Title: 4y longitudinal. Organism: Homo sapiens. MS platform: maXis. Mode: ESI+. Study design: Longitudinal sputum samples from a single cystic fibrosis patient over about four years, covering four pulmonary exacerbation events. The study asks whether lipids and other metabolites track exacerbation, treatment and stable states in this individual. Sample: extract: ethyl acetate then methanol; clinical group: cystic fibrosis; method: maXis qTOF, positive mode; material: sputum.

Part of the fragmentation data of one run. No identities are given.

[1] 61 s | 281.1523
large, over 40%: [136.0764]
medium, 10 to 40%: [95.0227 / 102.0608 / 118.0689 / 119.0491 / 120.0825 / 130.0637 / 134.9432 / 137.0746 / 152.0053 / 152.9367 / 180.9807 / 235.8992 / 239.9482 / 260.9175 / 263.9008 / 265.9226 / 269.9262]

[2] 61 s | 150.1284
large, over 40%: [120.0831 / 134.0974 / 135.1039]
medium, 10 to 40%: [91.0530 / 98.9741 / 104.0102 / 106.0642 / 107.0688 / 109.0508 / 110.0569 / 112.9930 / 120.1017 / 121.0874 / 122.0212 / 134.9474 / 136.1093 / 138.9501 / 150.1281]

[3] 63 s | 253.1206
large, over 40%: [120.0815 / 121.0843 / 236.9485]
medium, 10 to 40%: [96.0869 / 98.9721 / 134.9453 / 140.9159 / 166.0844 / 185.9053 / 185.9332 / 193.9411 / 195.9194 / 198.9244 / 201.9460 / 212.9727 / 218.9368 / 234.9410 / 237.9670]

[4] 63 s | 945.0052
large, over 40%: [945.0067]
medium, 10 to 40%: [82.8815 / 122.0595 / 415.1679 / 465.6633 / 518.2717 / 644.0223 / 719.7649 / 719.8557 / 753.8832 / 837.7491 / 861.6031 / 924.5479 / 930.5424 / 942.7362]
small, up to 10%: [778.1461 / 931.2528 / 935.9047]

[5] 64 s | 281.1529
large, over 40%: [136.0764]
medium, 10 to 40%: [103.0544 / 110.0277 / 119.0491 / 121.0655 / 121.0839 / 133.9774 / 137.0800 / 139.0862 / 156.0884 / 183.0670 / 201.0702 / 230.9412 / 233.8982 / 241.9191 / 251.9134 / 259.9012 / 260.9257]

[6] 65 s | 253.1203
large, over 40%: [120.0810 / 198.9216]
medium, 10 to 40%: [114.9519 / 131.0883 / 134.9428 / 145.9498 / 168.9301 / 173.9394 / 180.9230 / 183.9108 / 212.9209 / 213.9176 / 216.9283 / 226.9140 / 234.9465 / 236.9482 / 248.9420 / 249.9431]

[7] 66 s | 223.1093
large, over 40%: [103.0545 / 116.9304 / 120.0811 / 134.9403 / 137.9642 / 152.9559]
medium, 10 to 40%: [97.9728 / 101.9527 / 110.9754 / 121.0843 / 125.9377 / 162.9390 / 169.0631 / 178.0794 / 182.9216 / 182.9404 / 183.9162 / 214.9406]

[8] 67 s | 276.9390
large, over 40%: [134.9413 / 152.9544 / 194.9090]
medium, 10 to 40%: [110.0729 / 116.9333 / 125.9399 / 128.9506 / 140.0644 / 168.9319 / 170.9653 / 173.0612 / 195.0485 / 205.9906 / 212.9247 / 221.9054 / 237.9209 / 252.9369 / 266.9505]

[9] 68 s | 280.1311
large, over 40%: [120.0791 / 134.9404 / 136.0739 / 138.9314 / 172.0769 / 175.0883 / 180.9485 / 182.0630 / 236.9518]
medium, 10 to 40%: [101.9507 / 103.0552 / 162.0369 / 173.1319 / 176.0244 / 200.0723 / 201.9234 / 254.9359 / 268.9854]

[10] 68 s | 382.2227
large, over 40%: [129.1022 / 130.0525 / 186.1316 / 330.9177 / 331.1241]
medium, 10 to 40%: [149.1140 / 155.0855 / 217.0787 / 224.9427 / 268.0266 / 282.1589 / 289.1360 / 290.9832 / 296.9409 / 309.2019 / 312.8557 / 313.2076 / 339.9204]

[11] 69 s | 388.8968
large, over 40%: [129.1016 / 149.0192 / 159.0797 / 172.0338 / 215.8928 / 245.0769 / 246.0942 / 247.8613 / 271.7768 / 272.0664 / 274.8936 / 283.0498 / 291.0851 / 300.0104 / 320.8797 / 327.8800 / 370.8746 / 371.9208]

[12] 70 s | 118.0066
large, over 40%: [91.0587]

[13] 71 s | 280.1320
large, over 40%: [110.0715 / 116.0709 / 120.0816 / 136.0775 / 171.0433 / 172.0767 / 175.0833 / 182.0663 / 200.0716 / 212.9221 / 230.9339]
medium, 10 to 40%: [125.0526 / 129.0025 / 157.0636 / 215.0602 / 221.9321 / 236.0673 / 254.8692]

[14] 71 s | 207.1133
large, over 40%: [98.9958 / 114.9178 / 118.0623 / 120.0756 / 122.9472 / 136.9749 / 143.0728 / 145.0831 / 146.0628 / 149.1062 / 150.9594 / 152.9219 / 162.0496 / 164.0699 / 175.9663 / 176.9812 / 179.9620 / 192.9584]

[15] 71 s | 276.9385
large, over 40%: [111.0572 / 112.0514 / 116.9312 / 116.9471 / 118.9789 / 120.0843 / 122.0324 / 134.9429 / 152.0740 / 165.9057 / 170.9626 / 182.9996 / 194.9089 / 212.9241 / 216.9673 / 219.9648 / 230.9313 / 234.9564]

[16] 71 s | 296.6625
large, over 40%: [104.0549 / 110.0710 / 120.0799 / 121.0874 / 127.0390 / 129.1026 / 130.0886 / 147.1152 / 205.1402 / 206.0591 / 211.0774 / 226.8870 / 228.9211 / 254.1183 / 269.9155 / 278.9060]
medium, 10 to 40%: [118.0862 / 140.0832]

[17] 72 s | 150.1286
large, over 40%: [116.9328 / 120.0813 / 134.0983 / 135.1056]
medium, 10 to 40%: [93.0734 / 104.0122 / 109.0736 / 110.0673 / 119.0745 / 120.9232 / 121.0844 / 122.0639 / 125.9913 / 133.0874 / 133.9797 / 134.0073 / 136.1055 / 150.1246]

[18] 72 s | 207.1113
large, over 40%: [105.0683 / 115.0555 / 116.9299 / 118.0642 / 120.9451 / 122.9517 / 135.9681 / 142.0617 / 143.0748 / 149.1087 / 154.9839 / 160.9191 / 163.1230 / 173.9368 / 188.9733 / 192.9584 / 201.9516]
medium, 10 to 40%: [166.9709]

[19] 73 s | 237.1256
large, over 40%: [120.0812 / 174.9040 / 199.9244 / 200.9270]
medium, 10 to 40%: [103.0562 / 121.9892 / 127.0861 / 130.0717 / 134.9409 / 147.0916 / 150.0853 / 152.9548 / 178.0980 / 186.9347 / 188.9843 / 191.9412 / 193.9078 / 222.9502]

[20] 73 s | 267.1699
large, over 40%: [120.0795 / 121.0882 / 126.0785 / 159.0061 / 173.1280 / 175.9478 / 180.9523 / 182.9350 / 197.1079 / 198.9592 / 206.0020 / 209.0554 / 216.0946 / 221.1293 / 234.1407 / 239.1412 / 246.9441]
medium, 10 to 40%: [192.9612]

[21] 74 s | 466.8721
large, over 40%: [110.0702 / 126.0539 / 243.0379 / 274.8932 / 291.1904 / 292.9203 / 300.8685 / 304.3566 / 310.9216 / 321.8929 / 328.3594 / 328.9268 / 333.3478 / 352.8785 / 353.8757 / 370.8861 / 373.8654 / 388.0156]

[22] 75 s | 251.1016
large, over 40%: [97.9905 / 99.9964 / 140.0502 / 144.0040 / 151.0915 / 155.9218 / 162.9388 / 165.9336 / 180.9494 / 195.0930 / 198.9285 / 200.9445 / 216.9330 / 226.9260 / 230.9437 / 232.9586 / 234.9468 / 234.9769]

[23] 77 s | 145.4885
large, over 40%: [88.9498 / 116.9300 / 122.9406 / 133.9809 / 142.9838 / 143.9801]
medium, 10 to 40%: [97.9550 / 104.0569 / 106.0015 / 106.9649 / 115.9656 / 116.9708 / 118.0737 / 124.0154 / 124.9758 / 125.9735 / 132.0722 / 136.0540]

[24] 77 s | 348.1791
large, over 40%: [120.0799 / 131.0564 / 142.0190 / 144.0655 / 189.0862 / 193.0773 / 208.0121 / 228.1448 / 245.0588 / 247.0474 / 261.9071 / 264.1309 / 269.9131 / 276.0323 / 281.8925 / 329.8903 / 336.8781 / 343.1497]

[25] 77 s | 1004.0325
large, over 40%: [774.7744 / 778.2794 / 823.0618 / 943.9953 / 944.0894 / 945.1025]
medium, 10 to 40%: [175.0304 / 519.5184 / 600.2267 / 652.7894 / 868.3049 / 876.2635 / 945.0045 / 946.0163 / 971.0113]
small, up to 10%: [205.9277 / 941.6061]

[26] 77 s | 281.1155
large, over 40%: [120.0811]
medium, 10 to 40%: [91.0682 / 117.9781 / 119.0498 / 129.1048 / 137.0782 / 144.0834 / 147.0410 / 148.8978 / 172.0703 / 177.0690 / 200.9319 / 201.0758 / 203.9647 / 204.1011 / 233.9165 / 239.9374 / 245.9019]

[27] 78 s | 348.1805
large, over 40%: [112.0535 / 154.0487 / 189.0859 / 208.1327 / 225.9228 / 261.0591 / 302.9451 / 303.8881]
medium, 10 to 40%: [165.0580 / 201.1194 / 252.9158 / 270.9080 / 286.9270 / 299.8976 / 308.9115 / 320.1208 / 324.9459 / 337.8871]

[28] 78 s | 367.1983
large, over 40%: [110.0702 / 136.0772 / 155.0780 / 169.9181 / 174.0129 / 176.0862 / 194.9179 / 213.1209 / 221.1076 / 238.7351 / 305.0514 / 314.3818 / 323.8940 / 329.9029 / 336.8817]
medium, 10 to 40%: [178.9862 / 186.9324 / 261.8846]

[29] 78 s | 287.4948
large, over 40%: [97.0471 / 99.0057 / 129.1044 / 159.0788 / 185.9080 / 203.9192 / 217.8682 / 221.9320 / 222.9442 / 234.9203 / 239.9272 / 244.9529 / 248.9372 / 251.9513 / 258.9139 / 261.0607 / 262.9322 / 269.0702]

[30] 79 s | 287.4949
large, over 40%: [96.9942 / 124.9636 / 129.0658 / 129.1047 / 150.0658 / 157.0646 / 165.1142 / 168.9285 / 169.9959 / 194.9095 / 208.0868 / 209.9628 / 234.1205 / 243.0503 / 260.9257 / 261.0575 / 262.9251 / 279.0652]

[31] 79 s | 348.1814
large, over 40%: [110.9921 / 112.0493 / 144.0672 / 167.9960 / 185.9053 / 185.9606 / 195.0679 / 212.0877 / 212.9233 / 215.8928 / 221.1293 / 230.9369 / 239.9420 / 243.9035 / 260.9707 / 269.9197 / 270.9211 / 297.9947]

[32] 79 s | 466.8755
large, over 40%: [334.8793 / 362.4253 / 370.8818 / 372.8814 / 388.8969 / 399.1734 / 406.9074]
medium, 10 to 40%: [206.1077 / 248.0525 / 345.8278 / 348.8655 / 363.3503 / 367.6917 / 371.9169 / 374.6894 / 401.0564 / 423.7724 / 451.1801]

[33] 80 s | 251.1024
large, over 40%: [152.9523 / 198.9240 / 216.9373 / 234.9513]
medium, 10 to 40%: [120.0865 / 127.0973 / 129.0161 / 134.9388 / 137.9876 / 160.9090 / 161.0074 / 163.9476 / 185.1327 / 201.9516 / 203.9198 / 206.8970 / 229.9188 / 232.8584]

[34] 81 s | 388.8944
large, over 40%: [167.0378 / 187.0698 / 203.1416 / 240.1702 / 266.8126 / 276.8952 / 289.9081 / 294.9055 / 301.7962 / 302.3565 / 309.1354 / 323.9279 / 327.8836 / 334.8611 / 343.2133 / 350.8740 / 359.8610 / 371.8939]

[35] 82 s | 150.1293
large, over 40%: [135.1056]
medium, 10 to 40%: [91.9841 / 106.0642 / 110.0778 / 116.0620 / 116.9350 / 117.0784 / 120.0843 / 121.0874 / 134.0980 / 134.9467 / 148.1120 / 150.1309]

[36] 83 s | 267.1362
large, over 40%: [120.0806]
medium, 10 to 40%: [99.9824 / 116.9342 / 119.0484 / 119.0745 / 129.1020 / 130.0891 / 147.0578 / 147.1134 / 152.0544 / 152.9534 / 162.9375 / 216.9644 / 221.9380 / 230.9279 / 236.1438 / 248.9404 / 256.9514]

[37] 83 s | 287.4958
large, over 40%: [113.0755 / 120.0793 / 129.0998 / 136.0749 / 147.1121 / 150.0536 / 173.1256 / 200.9507 / 209.1532 / 215.0532 / 242.9851 / 244.9213 / 258.1331 / 268.8907 / 269.1356 / 269.9131 / 279.0627 / 280.9443]

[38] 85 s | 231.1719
large, over 40%: [102.0527 / 116.0699 / 144.0589 / 168.9259 / 178.9233 / 198.9339 / 200.9473 / 212.9215]
medium, 10 to 40%: [95.0654 / 100.9899 / 120.0799 / 124.1130 / 140.0879 / 142.9860 / 153.9524 / 160.9569 / 192.9390 / 195.9183]

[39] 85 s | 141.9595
large, over 40%: [104.0488 / 115.0581 / 116.9299 / 117.0569 / 120.9385 / 130.0671]
medium, 10 to 40%: [114.9519]

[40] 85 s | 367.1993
large, over 40%: [127.0859 / 155.0818 / 188.0734 / 194.9429 / 213.1223 / 221.1039 / 246.9504 / 249.0971 / 250.0972 / 252.1314 / 320.3558 / 323.8797 / 327.1560 / 339.4033]
medium, 10 to 40%: [114.0532 / 132.0882 / 235.1051 / 337.2216]

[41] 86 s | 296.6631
large, over 40%: [120.0820 / 129.1026 / 130.0889 / 147.1143 / 173.1257 / 183.1146 / 231.1154 / 278.1609 / 278.9055]
medium, 10 to 40%: [85.0352 / 154.9541 / 166.0887 / 181.1360 / 232.9495 / 252.9062 / 266.0817 / 272.0525 / 289.0649]

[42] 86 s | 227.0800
large, over 40%: [96.0791 / 97.9669 / 115.0864 / 116.0698 / 116.9317 / 128.0639 / 135.0854 / 138.0531 / 138.9642 / 152.9589 / 167.9986 / 168.9249 / 173.9420 / 174.9330 / 176.9869 / 186.9733 / 192.9473 / 209.9599]

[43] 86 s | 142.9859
large, over 40%: [97.9578 / 104.0082 / 122.0221 / 124.9777]
medium, 10 to 40%: [95.0149 / 97.9935 / 103.0564 / 115.0538 / 116.0620 / 116.9277 / 117.0569 / 117.0722 / 128.0504 / 133.9805 / 134.9413 / 134.9813 / 136.9545 / 142.9827]

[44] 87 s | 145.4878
large, over 40%: [97.9575 / 115.9690 / 117.0578 / 118.0651 / 124.0168 / 124.9736 / 133.9798 / 134.9815 / 142.9850 / 143.0697]
medium, 10 to 40%: [88.9573 / 104.0056 / 106.9621 / 107.9624 / 115.0565 / 119.0680 / 120.9385 / 127.0542]

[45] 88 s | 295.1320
large, over 40%: [120.0811]
medium, 10 to 40%: [101.9516 / 109.1006 / 121.0845 / 124.0464 / 129.1013 / 130.0853 / 136.0796 / 166.0592 / 176.9445 / 185.1273 / 203.0335 / 204.0841 / 204.8752 / 204.9123 / 214.1797 / 248.9435 / 278.9054]

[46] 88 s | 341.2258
large, over 40%: [110.0724 / 297.8882]
medium, 10 to 40%: [121.0874 / 129.1033 / 131.0883 / 146.0339 / 227.0759 / 232.9252 / 254.1826 / 261.9200 / 268.9064 / 270.1093 / 276.0720 / 284.1156 / 285.0691 / 290.8984 / 292.9062 / 319.7007]

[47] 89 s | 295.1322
large, over 40%: [120.0815]
medium, 10 to 40%: [110.0736 / 112.0897 / 120.0581 / 129.1032 / 140.0349 / 158.9249 / 167.0455 / 180.9244 / 183.1120 / 195.0846 / 212.9262 / 235.0715 / 235.9053 / 236.9335 / 248.1465 / 252.9189 / 278.9099]

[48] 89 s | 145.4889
large, over 40%: [118.0668 / 124.9730 / 133.9796 / 134.9400]
medium, 10 to 40%: [97.9591 / 98.9622 / 106.0039 / 106.9629 / 111.9630 / 115.0501 / 116.9351 / 117.0584 / 124.0164 / 127.0547 / 134.9828 / 136.9469 / 138.9548 / 142.9881]

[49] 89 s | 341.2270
large, over 40%: [110.0698 / 129.1040 / 175.0778 / 189.0527 / 227.9495 / 228.1418 / 244.9224 / 245.0307 / 266.0200 / 276.1717 / 276.8033 / 296.0191 / 321.9358 / 322.1787]
medium, 10 to 40%: [231.1729 / 239.9420 / 267.0045 / 286.9910]

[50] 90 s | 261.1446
large, over 40%: [133.9791 / 200.9279]
medium, 10 to 40%: [106.9659 / 115.9699 / 122.0309 / 125.0437 / 135.9241 / 148.0829 / 152.0004 / 162.9248 / 174.9461 / 182.9826 / 184.9838 / 201.9686 / 216.9430 / 218.9392 / 236.9532 / 238.9196]

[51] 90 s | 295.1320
large, over 40%: [120.0811]
medium, 10 to 40%: [102.0577 / 103.0560 / 115.0482 / 129.1051 / 130.0860 / 134.9441 / 140.0351 / 147.1134 / 149.0654 / 155.1152 / 158.9283 / 210.9126 / 212.9128 / 224.8710 / 239.9420 / 260.9138 / 269.9262]

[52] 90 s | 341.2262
large, over 40%: [110.0713 / 280.1664]
medium, 10 to 40%: [110.1070 / 159.1140 / 197.9415 / 202.0874 / 205.1459 / 212.1457 / 222.9234 / 224.8973 / 240.1381 / 258.8914 / 262.1358 / 265.8999 / 274.8998 / 276.1695 / 282.8992 / 298.8803]

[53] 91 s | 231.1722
large, over 40%: [113.0586 / 116.0713 / 132.1019 / 146.1277 / 146.9155 / 148.9051 / 158.9326 / 165.9285 / 170.9667 / 173.9315 / 176.9385 / 192.9612 / 213.9205]
medium, 10 to 40%: [100.9879 / 149.9902 / 172.9120 / 177.0769 / 204.9436]

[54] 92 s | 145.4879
large, over 40%: [97.9600 / 106.9634 / 115.9670 / 116.9352 / 124.9737 / 133.9798 / 134.9418 / 142.9811]
medium, 10 to 40%: [88.9516 / 98.9562 / 99.9546 / 116.9686 / 118.0675 / 122.0233 / 124.0154 / 132.0745 / 143.0715 / 143.9853]

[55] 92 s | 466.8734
large, over 40%: [370.8859 / 388.8956]
medium, 10 to 40%: [182.0935 / 242.1211 / 293.1089 / 310.1783 / 340.8420 / 352.8700 / 378.1568 / 388.9271 / 389.1494 / 394.1158 / 400.7495 / 411.4496 / 414.4180 / 419.9912 / 427.8422 / 428.8513]

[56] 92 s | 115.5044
large, over 40%: [110.9796]
medium, 10 to 40%: [111.8198]

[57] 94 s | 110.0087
large, over 40%: [68.6241]

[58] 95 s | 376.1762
large, over 40%: [102.0547 / 129.1068 / 132.1087 / 140.0337 / 143.0502 / 167.0481 / 170.1568 / 172.0233 / 176.1380 / 181.0636 / 199.0687 / 217.0821 / 258.9555 / 290.8983 / 294.9038 / 303.8742 / 311.2385 / 343.6808]

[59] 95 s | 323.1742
large, over 40%: [110.0694 / 120.0818]
medium, 10 to 40%: [122.0287 / 138.0414 / 157.1245 / 167.0892 / 188.9596 / 190.8878 / 215.8908 / 225.8988 / 235.9114 / 242.9696 / 249.9493 / 261.8742 / 282.9193 / 286.0545 / 294.8985 / 297.8127]

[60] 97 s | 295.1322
large, over 40%: [120.0817]
medium, 10 to 40%: [103.0532 / 134.9416 / 166.0878 / 260.9183 / 269.9156]
small, up to 10%: [101.9542 / 131.0541 / 152.9564 / 167.0404 / 168.0063 / 176.9498 / 186.9226 / 195.9139 / 239.9389 / 252.9252 / 258.9043 / 260.8944]

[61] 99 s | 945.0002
large, over 40%: [782.5659 / 789.1437 / 826.5140 / 945.0051]
medium, 10 to 40%: [655.7675 / 657.6188 / 755.9666 / 757.3571 / 790.1951 / 818.1303 / 831.2984 / 832.9863 / 877.6486 / 905.2967 / 926.1097 / 943.0051]
small, up to 10%: [183.8460]

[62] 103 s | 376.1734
large, over 40%: [102.0542 / 113.0713 / 119.0462 / 144.9632 / 173.1004 / 181.0597 / 197.1455 / 217.0854 / 233.9499 / 234.0930 / 255.0535 / 280.9810 / 284.8709 / 284.9414 / 294.9073 / 307.9084 / 311.8778 / 313.8773]

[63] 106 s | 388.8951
large, over 40%: [143.1179 / 149.0272 / 169.0941 / 201.0881 / 247.0880 / 254.8279 / 280.0677 / 294.9043 / 299.8907 / 312.3736 / 319.3806 / 333.3696 / 339.3813 / 341.1581 / 345.8944 / 352.8778 / 358.1754 / 386.9226]

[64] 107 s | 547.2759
large, over 40%: [173.1281 / 241.0885 / 406.6516 / 416.6534]
medium, 10 to 40%: [212.1457 / 231.0942 / 285.1430 / 302.0867 / 325.2079 / 329.1487 / 329.1798 / 334.9230 / 370.8890 / 389.1140 / 395.4801 / 395.8087 / 427.8504 / 433.3596]

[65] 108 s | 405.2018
large, over 40%: [128.0234 / 144.0684 / 158.1189 / 196.1201 / 215.1379 / 232.9374 / 241.0346 / 262.0810 / 264.0565 / 272.8803 / 275.8604 / 278.0895 / 291.8972 / 296.8723 / 307.6814 / 313.8914 / 318.3641 / 328.3883]

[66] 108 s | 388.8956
large, over 40%: [149.0204 / 197.1348 / 212.1341 / 225.8899 / 265.9486 / 269.9196 / 273.1697 / 274.0783 / 276.8947 / 285.8593 / 294.9090 / 299.9039 / 320.8797 / 329.8867 / 332.8429 / 335.6555 / 350.3875 / 370.8876]

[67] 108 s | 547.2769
large, over 40%: [101.0713 / 102.0768 / 173.1294 / 201.1253 / 240.0978 / 241.0840 / 242.1684 / 292.1862 / 352.3461 / 359.1667 / 366.8755 / 372.8194 / 406.7881 / 419.8240 / 428.3899 / 449.2882 / 453.6735 / 484.7922]

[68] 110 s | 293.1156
large, over 40%: [110.0715 / 129.1006 / 152.9531 / 167.0918 / 182.0772 / 197.1610 / 204.7613 / 212.9349 / 220.0802 / 222.9205 / 227.8707 / 231.1094 / 257.9764 / 260.9200 / 261.9200 / 268.9200 / 269.9211 / 277.9269]

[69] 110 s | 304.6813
large, over 40%: [129.1014 / 141.0648 / 162.9387 / 245.8974 / 263.9054]
medium, 10 to 40%: [122.0221 / 183.1504 / 198.0647 / 202.0252 / 218.0886 / 227.8893 / 240.9014 / 255.0408 / 259.9108 / 264.8968 / 265.9031 / 269.9222 / 290.9018]

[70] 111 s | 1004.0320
large, over 40%: [943.9987 / 944.9983]
medium, 10 to 40%: [348.0000 / 524.6979 / 666.1540 / 849.4370 / 935.3812 / 943.8779 / 945.0719 / 945.9837]
small, up to 10%: [325.1792 / 416.8240 / 919.5923 / 953.5461]

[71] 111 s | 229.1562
large, over 40%: [99.9884 / 110.0747 / 116.0722 / 134.9435 / 151.9685 / 169.9117 / 173.9289 / 176.9778 / 184.9757 / 192.9584 / 199.0490 / 201.9424 / 209.9368]
medium, 10 to 40%: [137.0424 / 152.9588 / 183.9243 / 191.9411 / 200.9460]

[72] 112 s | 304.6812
large, over 40%: [102.0527 / 120.0817 / 129.1022 / 172.9067 / 181.1333 / 186.9161 / 193.1215 / 219.9382 / 227.8826 / 237.1259 / 245.9019 / 247.0831 / 247.8958 / 253.1627 / 261.9200 / 263.9050 / 263.9692 / 294.1832]

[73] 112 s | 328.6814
large, over 40%: [108.0492 / 114.0787 / 121.1027 / 129.1022 / 163.0594 / 176.0376 / 209.0928 / 211.1410 / 217.1183 / 231.9179 / 249.0938 / 260.9128 / 262.9340 / 267.1430 / 272.8882 / 280.1010 / 281.9326 / 306.0359]

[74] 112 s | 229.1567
large, over 40%: [93.0446 / 95.0634 / 110.0706 / 116.0717 / 116.9308 / 146.9661 / 148.9172 / 152.9554 / 166.9324 / 168.9234 / 169.9466 / 175.9267 / 179.9113 / 182.8947 / 185.9568 / 191.9396 / 199.9204 / 209.9541]
